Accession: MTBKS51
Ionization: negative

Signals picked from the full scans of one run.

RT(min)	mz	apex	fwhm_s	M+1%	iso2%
1.12	620.019	3.8e1	9	-	-
1.12	323.027	2.2e1	5	-	-
1.12	295.897	1.6e1	8	-	-
1.13	152.896	3.0e1	9	-	-
1.14	323.882	2.1e1	5	-	-
1.14	145.013	8.1e0	9	-	-
1.16	134.863	1.4e1	12	-	-
1.16	179.886	1.1e1	6	-	-
1.16	160.891	9.1e0	6	-	-
1.16	297.918	7.8e0	4	-	-
1.17	137.009	3.6e1	23	-	-
1.18	361.958	1.6e1	5	-	-
1.18	350.821	4.1e0	5	-	-
1.19	617.956	1.4e1	7	-	-
1.19	535.025	1.3e1	3	-	-
1.20	325.899	1.8e1	11	-	-
1.20	371.932	1.3e1	4	-	-
1.22	116.928	4.1e1	40	-	-
1.22	643.174	3.0e1	8	-	-
1.22	112.987	1.9e1	4	-	-
1.22	146.048	8.7e0	6	-	-
1.22	170.940	4.1e0	6	-	-
1.23	566.051	2.2e1	3	-	-
1.23	133.016	1.4e1	3	-	-
1.23	289.934	1.1e1	5	-	-
1.24	200.947	1.2e1	7	-	-
1.24	102.946	1.0e1	4	-	-
1.24	117.926	6.1e0	8	-	-
1.24	101.024	5.1e0	5	-	-
1.25	371.947	1.1e1	3	-	-
1.27	152.899	3.2e1	6	-	-
1.27	164.899	5.1e0	6	-	-
1.27	648.800	4.7e0	4	-	-
1.28	338.057	1.1e1	4	-	-
1.28	103.916	6.1e0	4	-	-
1.29	695.849	8.7e0	3	-	-
1.29	545.857	3.0e0	4	-	-
1.29	474.947	3.1e1	3	-	-
1.29	781.239	1.7e1	4	-	-
1.29	554.918	1.0e1	4	-	-
1.30	259.018	2.1e1	4	-	-
1.31	643.170	4.0e1	2	-	-
1.31	183.016	1.3e1	5	-	-
1.31	151.885	6.1e0	4	-	-
1.32	354.990	7.3e0	3	-	-
1.32	606.083	7.1e0	4	-	-
1.33	666.066	2.6e1	3	-	-
1.33	566.048	1.9e1	4	-	-
1.33	160.010	1.6e1	5	-	-
1.34	267.898	1.2e1	4	-	-
1.34	539.923	9.1e0	4	-	-
1.34	200.957	6.1e0	4	-	-
1.35	617.956	2.1e1	5	-	-
1.35	495.950	1.9e1	5	-	-
1.35	162.895	8.1e0	3	-	-
1.36	354.067	1.5e1	4	-	-
1.36	230.953	1.3e1	5	-	-
1.36	255.076	7.4e0	4	-	-
1.37	240.913	1.4e1	4	-	-
1.37	168.885	1.4e1	3	-	-
1.37	286.810	9.3e0	5	-	-
1.37	359.838	8.9e0	3	-	-
1.38	704.052	2.1e1	3	-	-
1.39	226.878	1.8e1	4	-	-
1.40	152.898	3.0e1	5	-	-
1.40	1154.006	2.2e1	5	-	-
1.40	330.979	1.4e1	2	-	-
1.40	689.063	2.5e1	3	-	-
1.40	128.034	2.5e1	11	-	-
1.40	359.225	1.7e1	8	-	-
1.41	704.062	2.5e1	3	-	-
1.41	452.939	2.1e1	5	-	-
1.41	540.914	1.5e1	4	-	-
1.41	851.932	1.0e1	4	-	-
1.42	787.006	9.5e0	3	-	-
1.43	195.976	3.6e1	4	-	-
1.43	816.994	3.3e1	6	82	-
1.43	1175.026	2.6e1	7	-	-
1.43	247.838	2.6e1	4	-	-
1.43	1057.134	2.3e1	5	-	-
1.43	892.171	1.7e1	6	-	-
1.43	559.971	7.1e0	4	-	-
1.44	1079.065	3.6e1	2	92	-
1.44	278.073	2.9e1	4	-	-
1.44	1226.969	1.4e1	4	-	-
1.44	840.907	1.3e1	4	-	-
1.44	873.955	1.2e1	4	-	-
1.45	743.018	3.8e1	5	-	-
1.45	1383.155	2.7e1	5	111	-
1.45	697.103	2.4e1	4	-	-
1.45	1116.041	2.2e1	11	-	-
1.45	363.030	1.9e1	8	-	-
1.45	638.096	4.2e1	5	-	-
1.45	767.973	4.1e1	8	-	-
1.45	869.928	3.7e1	5	-	-
1.45	1136.022	3.7e1	5	-	-
1.45	774.982	3.5e1	4	-	-
1.45	773.971	3.1e1	9	-	-
1.45	1693.263	2.5e1	5	-	-
1.45	765.999	2.4e1	5	-	-
